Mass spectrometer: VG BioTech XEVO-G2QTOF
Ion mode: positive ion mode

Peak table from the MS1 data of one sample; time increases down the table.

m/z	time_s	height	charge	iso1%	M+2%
984.827	46	5.0e2	-	-	-
812.857	46	4.9e2	2	63	-
454.905	46	4.4e2	-	-	-
926.837	46	4.1e2	-	-	-
842.849	46	4.1e2	1	42	-
471.912	46	3.6e2	-	-	-
870.857	46	3.5e2	-	-	-
1270.776	46	3.2e2	-	-	-
451.905	46	8.0e2	-	-	-
499.911	46	6.9e2	-	-	-
107.000	46	6.7e2	-	-	-
867.843	46	6.3e2	-	-	-
468.917	46	5.1e2	-	-	-
983.831	46	4.3e2	-	-	-
536.888	46	4.2e2	-	-	-
753.875	46	4.1e2	-	-	-
855.348	46	3.9e2	-	-	-
841.847	46	3.9e2	-	-	-
727.868	46	3.9e2	-	-	-
969.326	46	3.5e2	-	-	-
106.004	46	5.6e2	-	-	-
414.920	46	5.3e2	-	-	-
912.823	46	3.9e2	-	-	-
537.893	46	3.4e2	-	-	-
614.875	46	3.3e2	-	-	-
783.867	46	3.1e2	1	73	-
840.853	46	7.3e2	1	54	-
271.947	46	7.0e2	-	-	-
528.901	46	5.6e2	-	-	-
287.961	46	5.3e2	-	-	-
74.033	46	4.8e2	-	-	-
1041.827	46	3.7e2	-	-	-
784.358	46	3.2e2	2	72	-
185.961	46	8.8e2	-	-	-
66.018	46	8.1e2	-	-	-
611.880	46	7.7e2	-	-	-
868.846	46	7.1e2	-	-	-
157.016	46	6.4e2	-	-	-
453.905	46	5.9e2	-	-	-
870.339	46	4.5e2	-	-	-
812.349	46	4.3e2	1	73	-
337.968	46	4.2e2	-	-	-
70.979	46	3.3e2	-	-	-
243.996	46	7.7e2	-	-	-
527.903	46	7.6e2	-	-	-
355.935	46	6.5e2	-	-	-
228.968	46	6.3e2	-	-	-
240.953	46	6.0e2	-	-	-
856.347	46	5.0e2	2	62	-
500.903	46	4.6e2	-	-	-
611.905	46	4.0e2	-	-	-
267.012	46	3.7e2	-	-	-
854.852	46	3.5e2	-	-	-
683.379	46	3.2e2	2	64	-
356.927	46	7.2e2	-	-	-
614.888	46	6.6e2	1	60	-
263.935	46	4.1e2	-	-	-
755.366	46	3.8e2	-	-	-
265.929	46	3.7e2	-	-	-
315.955	46	3.7e2	-	-	-
982.825	46	3.5e2	-	-	-
74.531	46	3.3e2	-	-	-
584.397	46	3.3e2	-	-	-
726.872	46	5.7e2	-	-	-
983.817	46	4.5e2	1	76	68
413.869	46	4.2e2	-	-	-
725.871	46	3.7e2	-	-	-
140.961	46	3.7e2	-	-	-
955.827	46	3.7e2	-	-	-
357.935	46	3.6e2	-	-	-
797.860	46	3.5e2	-	-	-
583.398	46	3.5e2	-	-	-
413.920	46	6.9e2	-	-	-
698.879	46	4.2e2	2	53	-
897.840	46	4.0e2	-	-	-
854.831	46	3.9e2	-	-	-
160.991	46	3.8e2	-	-	-
645.889	46	3.6e2	-	-	-
231.926	46	3.5e2	-	-	-
1212.790	46	3.3e2	-	-	-
240.914	46	3.3e2	-	-	-
298.942	47	5.5e2	-	-	-
272.947	47	4.5e2	-	-	-
684.877	47	4.0e2	-	-	-
868.860	47	3.9e2	-	-	-
855.850	47	3.8e2	-	-	-
149.952	47	3.4e2	-	-	-
83.037	47	3.4e2	-	-	-
912.836	47	3.3e2	2	87	-
498.914	47	6.7e2	-	-	-
271.945	47	6.7e2	-	-	-
263.931	47	5.8e2	-	-	-
811.844	47	3.5e2	-	-	-
539.888	47	3.2e2	-	-	-
699.861	47	3.1e2	-	-	-
316.953	47	5.8e2	-	-	-
870.825	47	4.1e2	-	-	-
926.344	47	3.9e2	1	68	-
453.899	47	6.2e2	-	-	-
499.904	47	4.9e2	-	-	-
524.918	47	4.4e2	-	-	-
244.002	47	6.0e2	-	-	-
147.111	47	3.6e2	-	-	-
265.018	47	6.6e2	-	-	-
451.908	47	5.3e2	-	-	-
296.951	47	4.4e2	-	-	-
234.182	47	3.7e2	-	-	-
351.883	48	8.1e2	-	-	-
129.138	48	7.3e2	-	-	-
352.876	48	5.1e2	-	-	-
604.787	48	3.4e2	-	-	-
519.809	48	7.8e2	-	-	-
436.849	48	7.1e2	-	-	-
436.868	48	3.7e2	-	-	-
686.726	48	3.5e2	-	-	-
602.767	48	7.2e2	-	-	-
604.768	48	5.4e2	-	-	-
688.734	48	4.2e2	-	-	-
742.668	48	4.8e2	-	-	-
492.779	48	3.5e2	-	-	-
293.849	48	5.4e2	-	-	-
994.550	48	4.9e2	-	-	-
1162.492	48	3.2e2	1	68	53
489.789	49	7.2e2	-	-	-
1246.442	49	3.3e2	-	-	-
1020.544	49	3.1e2	-	-	-
824.631	49	5.0e2	-	-	-
274.875	49	5.4e2	-	-	-
545.733	49	5.0e2	-	-	-
1021.533	49	3.1e2	-	-	-
1090.481	49	7.0e2	-	-	-
526.760	49	4.4e2	-	-	-
1146.465	49	3.4e2	1	83	90
376.809	49	6.0e2	-	-	-
1090.497	49	4.7e2	-	-	-
442.798	49	4.3e2	-	-	-
1130.438	49	4.0e2	-	-	-
921.543	49	3.7e2	-	-	-
796.640	49	3.6e2	-	-	-
714.660	49	3.2e2	-	-	-
1272.406	49	3.1e2	1	89	61
922.573	49	3.1e2	-	-	-
1047.500	49	7.9e2	-	-	-
1049.497	49	6.3e2	1	92	-
459.773	49	6.1e2	-	-	-
1174.438	49	5.1e2	-	-	-
572.748	49	4.9e2	-	-	-
1214.429	49	4.9e2	1	120	-
1006.504	49	4.3e2	-	-	-
1298.396	49	3.6e2	-	-	-
1130.469	49	7.0e2	1	77	-
922.549	49	5.4e2	1	47	-
1216.448	49	4.1e2	-	-	-
1092.463	49	3.7e2	-	-	-
1006.019	49	3.6e2	2	134	-
1176.427	49	3.4e2	-	-	-
1300.377	49	8.2e2	1	59	60
1005.513	49	7.5e2	1	65	-
1384.341	49	5.8e2	1	48	89
1089.501	49	4.9e2	-	-	-
1216.421	49	7.8e2	1	51	-
1089.470	49	7.7e2	-	-	-
628.678	49	7.2e2	-	-	-
879.575	49	6.3e2	-	-	-
921.559	49	5.1e2	-	-	-
1258.401	49	5.0e2	1	61	-
966.547	49	4.5e2	-	-	-
920.565	49	4.2e2	-	-	-
1468.301	49	4.0e2	-	-	-
1257.396	49	3.4e2	-	-	-
1425.322	49	3.2e2	1	85	75
322.870	50	6.5e2	-	-	-
376.806	50	6.3e2	-	-	-
963.553	50	5.9e2	-	-	-
1091.470	50	5.3e2	1	49	39
630.692	50	4.3e2	-	-	-
798.620	50	3.6e2	-	-	-
714.645	50	3.6e2	-	-	-
1220.418	50	3.2e2	-	-	-
966.519	50	5.6e2	-	-	-
210.882	50	5.5e2	-	-	-
1004.519	50	3.7e2	-	-	-
1342.359	50	3.7e2	1	94	50
1134.458	50	6.8e2	1	16	-
1301.411	50	3.5e2	-	-	-
881.572	50	3.3e2	-	-	-
1298.375	50	3.1e2	1	104	-
601.760	50	4.6e2	-	-	-
632.659	50	4.5e2	-	-	-
603.768	50	5.6e2	-	-	-
601.770	50	8.8e2	-	-	-
603.777	50	4.4e2	-	-	-
548.696	50	3.6e2	-	-	-
634.645	50	3.2e2	-	-	-
249.042	50	5.0e2	-	-	-
319.874	50	4.0e2	-	-	-
585.773	50	3.7e2	-	-	-
211.082	50	6.9e2	-	-	-
296.807	50	5.3e2	-	-	-
151.951	50	4.4e2	-	-	-
